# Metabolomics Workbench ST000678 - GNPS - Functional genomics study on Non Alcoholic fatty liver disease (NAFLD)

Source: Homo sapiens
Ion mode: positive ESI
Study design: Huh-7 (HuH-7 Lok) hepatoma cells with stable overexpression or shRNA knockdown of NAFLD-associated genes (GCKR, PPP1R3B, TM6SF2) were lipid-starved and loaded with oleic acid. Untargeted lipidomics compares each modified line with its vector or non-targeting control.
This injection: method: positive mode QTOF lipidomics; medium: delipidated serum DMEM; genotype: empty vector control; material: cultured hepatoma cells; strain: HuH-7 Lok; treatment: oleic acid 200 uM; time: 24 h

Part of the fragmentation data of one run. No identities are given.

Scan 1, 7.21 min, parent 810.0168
146.9798	70
184.0717	426
605.5518	204
627.5299	666
668.5691	162
751.5253	1000
788.6167	949
789.6026	181
789.6323	206
790.6192	131

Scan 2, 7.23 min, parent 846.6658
184.0725	103
705.5778	89
788.6144	1000
846.6629	216

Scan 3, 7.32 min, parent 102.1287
57.0702	17
58.0688	32
60.0470	816
60.0847	215
61.0667	19
74.1007	28
84.0837	25
102.1281	1000

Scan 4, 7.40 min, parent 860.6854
184.0725	103
632.5658	21
773.5853	24
801.5447	26
802.6301	1000
860.6807	265

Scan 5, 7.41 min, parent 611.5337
311.2496	99
313.2726	68
314.2806	78
339.2915	168
340.2913	370
341.2966	479
342.2982	284
576.4945	1000
594.5121	149
611.5341	905

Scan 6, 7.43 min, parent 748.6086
184.0741	170
605.5515	86
606.5549	140
607.5582	828
748.6018	1000

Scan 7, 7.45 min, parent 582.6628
235.2063	21
283.2273	24
298.2716	22
309.2429	152
311.2578	136
313.2734	1000
339.2910	52
547.4705	459
549.4796	26
565.4821	31

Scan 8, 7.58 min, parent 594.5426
311.2567	195
312.2624	200
313.2718	29
314.2787	27
339.2895	386
340.2930	461
502.4679	29
576.5070	1000

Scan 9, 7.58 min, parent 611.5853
311.2588	465
312.2625	464
313.2756	128
314.2789	129
337.2751	77
338.2787	96
339.2896	622
340.2935	723
576.5059	1000
594.5175	134

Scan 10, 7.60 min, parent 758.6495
184.0737	532
256.2636	33
340.3536	29
394.3006	21
578.5827	652
589.5453	27
589.5705	21
596.5975	1000
617.5508	114
740.6443	31

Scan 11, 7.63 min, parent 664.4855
383.1414	50
384.1436	54
439.2047	93
440.2076	177
495.2666	319
496.2697	660
551.3288	193
552.3320	746
607.3914	119
608.3946	1000

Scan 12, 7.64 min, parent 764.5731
102.1285	74
184.0717	19
495.2575	37
551.3276	49
579.5306	45
607.3904	102
623.4901	13
663.4517	241
729.5996	14
764.5728	1000

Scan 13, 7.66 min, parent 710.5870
227.1829	20
293.2268	66
311.2375	94
365.3050	1000
385.2717	189
675.5349	124
693.5408	301

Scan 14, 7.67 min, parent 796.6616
184.0744	21
250.2533	196
264.2699	34
598.5903	128
600.6025	21
616.6011	491
634.6107	61
655.5649	377
778.6558	1000
796.6581	890

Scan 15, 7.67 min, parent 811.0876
184.0731	523
626.5910	149
627.5861	678
630.6181	202
648.6225	398
669.5739	162
669.5964	171
670.5858	236
751.5792	1000
752.5472	128

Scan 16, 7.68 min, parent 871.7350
184.0737	162
813.6847	1000
871.7355	136

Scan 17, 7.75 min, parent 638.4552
312.2614	47
337.2751	93
338.2780	175
339.2874	347
340.2940	453
341.2970	304
366.3084	52
602.5231	62
603.5258	1000
621.5367	219

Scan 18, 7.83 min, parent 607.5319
313.2727	49
325.2727	211
327.2919	61
339.2879	477
353.3040	64
495.2646	97
551.3278	112
589.5141	1000
589.5855	54
607.5236	702

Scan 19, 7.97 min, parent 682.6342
88.1120	202
496.2716	79
497.2715	107
552.3322	53
553.3315	150
608.3889	52
609.3932	201
664.6293	59
665.4575	1000
682.6246	540

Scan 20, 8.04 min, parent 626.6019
327.2891	671
339.2893	615
591.5338	1000
609.5441	102

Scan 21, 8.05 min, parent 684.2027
147.0642	21
207.0308	39
221.0841	67
266.9996	29
281.0488	47
341.0175	240
355.0679	153
400.9831	32
429.0881	360
684.2015	1000

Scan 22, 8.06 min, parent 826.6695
184.0725	124
643.6141	14
646.6348	13
684.5984	7
685.6104	296
767.6068	48
808.6908	49
824.0215	7
826.6634	1000

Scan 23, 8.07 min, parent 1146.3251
281.0509	30
341.0218	31
355.0693	119
371.1021	111
429.0883	112
445.1163	93
519.1376	21
836.1642	33
1111.2881	129
1146.3210	1000

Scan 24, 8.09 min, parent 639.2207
265.2542	42
313.2752	94
314.2783	75
339.2896	652
340.2935	489
365.3064	57
366.3096	58
603.5342	343
604.5381	1000
622.5488	128

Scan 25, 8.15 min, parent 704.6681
59.0639	92
184.0700	67
185.0745	12
237.0061	6
405.3116	9
563.5027	18
628.5989	21
646.6003	18
687.5612	14
704.6650	1000

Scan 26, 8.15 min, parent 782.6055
184.0724	13
322.3483	11
363.2889	188
420.3219	138
486.2946	15
599.4999	26
603.5330	16
641.5853	70
723.4857	37
782.5959	1000

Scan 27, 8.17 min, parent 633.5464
257.2236	44
271.2411	24
275.2376	96
289.2551	85
327.2910	199
341.3031	288
349.2735	47
363.2896	27
615.5342	128
633.5402	1000

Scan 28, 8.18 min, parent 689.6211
315.2687	102
316.2704	101
339.2895	1000
340.2925	933
365.3058	247
366.3067	253
389.3058	131
390.3124	157
654.5533	944
672.5638	778

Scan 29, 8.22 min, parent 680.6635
439.2007	44
495.2662	200
551.3303	208
607.3907	307
663.4532	1000

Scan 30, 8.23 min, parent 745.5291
319.1976	27
321.2103	178
345.2147	70
347.2265	535
373.2384	99
403.2491	79
604.5402	621
628.5948	30
644.5397	30
685.5068	1000

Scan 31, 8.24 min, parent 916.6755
184.0727	6
339.2890	7
603.5304	18
638.5703	43
711.6282	7
733.6096	105
829.7089	28
857.6035	111
858.6949	66
916.6759	1000

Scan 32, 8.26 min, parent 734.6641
88.1128	225
184.0725	1000
185.0766	61
335.2220	39
593.5683	66
628.6047	49
674.4764	45
674.5007	64
674.5358	39
734.6692	790

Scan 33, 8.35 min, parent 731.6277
59.0627	140
184.0729	52
185.0747	15
341.2903	11
590.5169	11
590.5957	11
630.6139	33
671.5194	14
714.5925	12
731.6278	1000

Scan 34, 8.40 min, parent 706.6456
59.0634	163
60.0664	8
60.0838	8
184.0726	35
341.3063	11
629.5493	7
630.6170	23
648.6279	9
704.3990	6
706.6464	1000

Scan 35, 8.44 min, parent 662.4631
271.2468	65
289.2520	82
296.2951	51
339.2888	656
341.3056	408
361.2827	51
363.2882	145
627.5295	364
644.6320	1000
645.5496	311

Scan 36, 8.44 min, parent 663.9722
205.1947	44
271.2419	100
289.2532	193
341.3063	1000
363.2906	215
495.2690	25
551.3255	23
629.5508	342
645.6386	29
647.5600	248

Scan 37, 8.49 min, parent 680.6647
342.3093	225
381.2995	948
409.3307	794
495.2652	187
551.3276	223
575.5031	738
607.3910	329
645.5692	428
663.4510	1000
663.5748	324

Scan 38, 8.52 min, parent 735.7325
88.1134	211
184.0730	107
185.0800	25
264.2668	18
612.6063	32
630.6164	157
648.6280	64
700.6165	17
721.5663	16
735.7327	1000

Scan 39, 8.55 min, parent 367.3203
81.0696	8
83.0883	12
88.1135	382
89.1164	131
95.0863	10
97.1027	10
121.1027	9
293.2874	15
322.3098	20
367.3206	1000

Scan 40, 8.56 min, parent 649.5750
262.2527	227
263.2565	177
264.2677	52
265.2700	41
280.2634	34
281.2664	28
367.3222	24
601.6120	30
613.6094	129
631.6195	1000

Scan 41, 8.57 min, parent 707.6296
59.0630	819
381.2972	250
382.3014	264
407.3141	326
408.3196	528
409.3297	552
410.3336	603
602.5197	1000
630.5483	193
644.6267	282

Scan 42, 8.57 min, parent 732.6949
59.0631	65
184.0727	295
591.5391	19
631.6017	24
631.6292	24
672.5577	23
697.5564	15
697.5982	20
715.6027	27
732.6918	1000

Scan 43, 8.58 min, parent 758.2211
147.0654	18
184.0729	21
221.0822	32
281.0508	161
341.0165	79
355.0694	52
415.0339	61
429.0876	93
503.1051	135
758.2200	1000

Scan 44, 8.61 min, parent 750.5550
88.1131	106
630.6354	11
633.6511	14
644.6316	14
645.6236	16
651.6359	17
651.6674	11
662.6469	14
690.4968	11
750.5587	1000

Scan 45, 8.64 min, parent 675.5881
262.2517	28
313.2725	25
339.2874	16
393.3377	18
419.3522	24
583.5534	26
639.6215	37
657.5844	344
657.6295	263
675.5973	1000

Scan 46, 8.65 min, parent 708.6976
59.0629	106
409.3292	17
410.3368	40
411.3353	25
603.5294	41
645.6399	16
650.6442	26
663.4354	12
663.4643	20
708.6982	1000

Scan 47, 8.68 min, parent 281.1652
121.0284	34
122.0330	43
123.0319	24
149.0239	533
150.0266	700
151.0287	1000
205.0829	34
206.0894	80
207.0910	173
281.1647	249

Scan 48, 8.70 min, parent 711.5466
59.0650	39
88.1142	65
383.3313	29
407.3137	14
601.4981	22
620.6238	31
624.6367	39
652.6528	8
666.5842	16
711.5565	1000

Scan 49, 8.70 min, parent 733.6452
59.0630	139
184.0727	64
185.0753	12
434.3383	11
628.5300	16
628.5509	9
632.6379	16
656.5874	11
716.5746	15
733.6384	1000

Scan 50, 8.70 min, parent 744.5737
121.1009	25
184.0762	30
339.2939	29
445.3697	39
603.5337	1000
629.5461	67
659.6089	76
709.6172	57
727.5818	42
727.6156	115

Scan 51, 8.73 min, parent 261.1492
98.9749	917
99.9800	511
139.9960	543
140.0079	309
158.9995	395
160.0074	264
201.0205	296
201.0753	1000
208.1770	301
244.1440	245

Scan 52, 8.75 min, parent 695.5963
341.3060	187
342.3082	300
343.3130	309
393.3303	206
394.3302	181
396.3181	269
580.5432	651
650.6518	196
660.5905	1000
678.6046	671

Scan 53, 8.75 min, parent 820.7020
521.4189	291
535.4620	59
547.4608	64
548.4758	46
549.4523	100
573.4846	42
575.4978	67
603.5262	112
785.6687	47
820.6972	1000

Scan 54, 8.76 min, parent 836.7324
519.4394	277
521.4571	116
547.4707	1000
549.4861	106
573.4879	66
575.4998	339
651.5375	45
801.6952	478
819.7019	228
836.7262	919

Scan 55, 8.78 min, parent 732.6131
184.0736	103
289.2519	31
387.3594	27
409.3297	303
433.3353	41
435.3425	26
463.3809	31
627.5360	88
715.5882	39
732.6111	1000

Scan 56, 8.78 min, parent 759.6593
59.0635	95
184.0743	272
185.0749	29
342.0178	25
654.5547	17
658.5499	17
674.5868	17
674.6307	17
742.6447	36
759.6511	1000

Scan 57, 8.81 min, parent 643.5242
313.2716	133
314.2762	142
341.3038	171
342.3069	184
369.3337	144
370.3383	188
607.5693	32
608.5692	1000
626.5742	43
643.5245	173

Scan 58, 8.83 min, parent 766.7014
88.1134	81
102.1278	88
339.2883	51
443.3146	176
467.3158	56
625.5180	1000
627.5386	51
706.5004	310
749.4964	159
766.6936	731

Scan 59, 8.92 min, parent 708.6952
59.0634	73
265.2520	37
409.3311	1000
437.3620	39
575.5034	21
603.5338	637
632.6331	25
691.5825	46

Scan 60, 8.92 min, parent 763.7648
59.0633	104
88.1131	222
184.0724	140
185.0742	59
264.2632	49
447.3259	109
578.5247	100
658.6409	192
676.6589	118
763.7569	1000

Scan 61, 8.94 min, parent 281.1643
121.0262	36
122.0321	34
123.0340	34
149.0232	575
150.0261	838
151.0277	1000
205.0861	46
206.0903	93
207.0913	213
281.1658	294

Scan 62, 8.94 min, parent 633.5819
252.2684	96
253.2719	70
264.2685	1000
265.2716	786
282.2788	144
283.2836	111
368.3847	32
603.6229	90
615.6274	424
631.6160	37

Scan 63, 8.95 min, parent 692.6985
301.1399	163
302.1434	117
341.3063	169
369.3357	206
391.3210	149
413.2672	406
414.2687	581
657.5807	357
674.6724	111
692.6954	1000

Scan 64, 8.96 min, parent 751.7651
88.1130	590
102.1294	208
408.3699	111
632.6376	234
634.6445	152
650.6391	97
710.3804	340
716.6552	138
734.6492	110
751.7628	1000

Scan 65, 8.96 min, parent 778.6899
88.1144	50
221.0476	156
237.0463	51
461.2926	50
473.3315	263
524.4907	50
710.3957	45
725.6185	108
743.6155	1000
761.6257	149

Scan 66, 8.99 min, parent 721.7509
311.2580	26
339.2901	154
340.2929	166
397.2736	42
421.3681	141
422.3709	223
449.4002	25
450.4033	45
686.6171	1000
704.6284	166

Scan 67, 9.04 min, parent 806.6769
184.0751	23
507.4034	45
521.4530	53
523.4548	28
535.4366	48
547.4650	85
549.4810	23
575.5046	176
747.4892	23
806.6791	1000

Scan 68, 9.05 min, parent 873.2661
59.0624	57
184.0735	106
549.4840	47
575.5043	108
577.5426	40
601.5110	79
688.6407	40
838.7070	44
855.7348	56
873.2639	1000

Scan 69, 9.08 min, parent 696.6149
395.3191	96
397.3333	299
409.3299	154
423.3541	247
577.5142	267
581.5416	91
591.5380	118
661.6033	463
678.6737	588
696.6058	1000

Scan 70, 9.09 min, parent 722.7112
59.0628	39
265.2509	26
423.3486	1000
451.3762	41
522.5251	60
603.5342	500
617.5504	31
687.6159	149
704.6882	29
705.6136	62

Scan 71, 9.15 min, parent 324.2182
86.0962	54
101.0628	39
149.0227	642
199.1117	46
205.0831	258
279.0901	76
279.1580	630
307.1872	34
307.1947	57
324.2151	1000

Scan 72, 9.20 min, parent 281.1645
121.0286	33
122.0341	33
123.0318	34
149.0230	548
150.0263	850
151.0284	1000
205.0847	30
206.0901	70
207.0923	173
281.1651	258

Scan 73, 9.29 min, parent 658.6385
360.3516	159
369.3513	28
640.6263	1000
658.6432	522

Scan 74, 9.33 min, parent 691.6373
301.1386	323
383.3293	29
409.3839	48
413.2652	1000

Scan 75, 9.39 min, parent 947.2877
59.0627	36
629.5156	10
883.7732	14
929.7917	19
944.7877	9
947.2739	1000

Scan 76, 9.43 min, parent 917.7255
575.5013	121
576.5055	230
600.5054	128
603.5350	213
604.5380	399
617.5128	181
618.5161	332
628.5368	108
882.7618	1000
900.7746	103

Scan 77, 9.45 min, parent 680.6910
284.2911	35
369.3513	32
439.2012	48
495.2621	213
551.3206	291
607.3884	319
644.6609	29
662.6744	529
663.4498	1000
680.6863	845

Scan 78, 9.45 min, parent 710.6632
313.2745	50
325.2708	38
339.2867	172
411.3840	183
425.4013	65
437.3963	65
451.4162	49
675.6245	1000
693.6354	71
710.6574	581

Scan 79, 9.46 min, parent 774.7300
184.0729	244
391.3167	97
423.3775	174
449.3969	96
505.4224	373
519.4394	152
522.5251	759
739.6553	1000
756.7155	522
757.6687	367

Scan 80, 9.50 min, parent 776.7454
477.3891	58
494.4930	113
505.4253	106
507.4394	156
522.5228	396
533.4530	61
540.5336	156
547.4686	50
758.7356	205
776.7365	1000

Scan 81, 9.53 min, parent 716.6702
309.2798	31
463.4341	31
575.5057	208
601.5158	52
609.2657	38
681.6268	83
698.6390	30
698.6681	50
699.5917	76
716.6765	1000

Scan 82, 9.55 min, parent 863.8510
88.1121	80
550.4830	85
563.4681	220
564.4681	385
578.5243	106
591.5204	144
603.5317	447
604.5356	1000
846.7192	81
863.8507	461

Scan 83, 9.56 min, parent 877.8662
575.5015	108
577.5152	1000
578.5015	356
590.5078	115
603.5333	347
604.5347	207
605.5411	153
795.6440	129
859.7739	243
860.7410	143

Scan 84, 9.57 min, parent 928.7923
577.5158	35
601.5161	22
603.5269	40
605.5126	92
627.5322	35
629.5058	102
655.5091	29
893.7512	93
911.7689	68
928.7891	1000

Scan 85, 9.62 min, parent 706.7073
184.0735	50
292.2971	95
310.3119	22
320.3314	201
338.3403	24
369.3478	74
670.6748	106
688.6913	1000
689.6376	32
706.7065	326

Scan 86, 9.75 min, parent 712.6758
299.2589	89
313.2715	227
369.3547	50
425.4103	46
439.4114	307
453.4245	85
453.4479	59
677.6415	1000
695.6629	61
712.6749	604

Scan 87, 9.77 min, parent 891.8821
88.1134	198
577.5163	59
578.5222	101
591.4920	65
592.4990	114
603.5310	56
604.5385	115
804.7783	152
874.7494	81
891.8785	1000

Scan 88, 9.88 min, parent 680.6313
203.1812	34
259.2397	45
285.2574	32
327.3028	41
409.3835	176
495.2611	162
551.3301	235
607.3892	250
663.4497	1000
680.6274	587

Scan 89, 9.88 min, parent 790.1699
184.0735	156
491.4051	203
519.4410	384
521.4528	1000
523.4708	101
545.4597	236
547.4716	306
605.5391	210
649.5250	220
732.5543	94

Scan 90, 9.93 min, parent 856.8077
533.4560	632
535.4709	372
547.4725	1000
557.4570	338
559.4734	498
561.4889	408
573.4872	237
585.4885	711
587.5029	488
839.7126	574

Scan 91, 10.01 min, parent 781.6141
507.4404	512
508.4436	909
510.4601	764
522.4559	675
524.4743	449
536.4762	789
537.4868	394
538.4913	812
550.4901	402
781.6125	1000

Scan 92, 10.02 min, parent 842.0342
233.1927	122
519.4360	314
543.4450	119
545.4498	160
545.4693	113
547.4799	209
549.4850	384
571.4802	118
573.4877	1000
575.5029	244

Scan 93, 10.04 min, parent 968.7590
575.4999	191
603.5325	211
623.4995	840
627.5345	155
629.5513	1000
669.5454	158
695.5126	156
933.7756	147
951.7521	171
951.7960	318

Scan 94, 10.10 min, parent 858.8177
535.4726	433
547.4719	245
559.4719	715
561.4880	1000
573.4877	525
575.5036	469
587.5030	925
589.5186	300
601.5192	381
841.7279	412

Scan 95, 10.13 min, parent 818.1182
495.4361	57
519.4185	57
519.4415	183
521.4525	123
545.4558	188
547.4748	479
549.4832	1000
573.4810	196
575.4969	147
577.5124	52

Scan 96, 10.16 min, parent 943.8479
88.1132	104
89.1158	10
577.5152	27
578.5247	48
603.5330	67
604.5358	135
630.5589	12
643.5249	20
644.5288	46
943.8363	1000

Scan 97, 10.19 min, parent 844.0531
521.4581	155
545.4586	263
547.4720	109
571.4783	83
573.4896	309
575.5018	1000
577.5187	145
599.4977	67
601.5276	57
827.7047	114

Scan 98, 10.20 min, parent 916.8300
88.1133	313
577.5181	32
603.5347	286
604.5372	17
605.5471	100
616.4979	23
617.5094	74
881.7563	25
899.7641	120
916.8234	1000

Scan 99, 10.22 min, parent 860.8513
535.4715	144
561.4859	1000
563.5024	438
573.4870	116
575.5018	842
589.5175	834
601.5190	304
603.5338	354
629.5507	74
843.7440	238

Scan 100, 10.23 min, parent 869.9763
233.1892	151
547.4714	825
561.4871	173
571.4735	240
573.4940	128
575.5017	204
589.5197	135
601.5169	1000
603.5336	409
853.7370	342
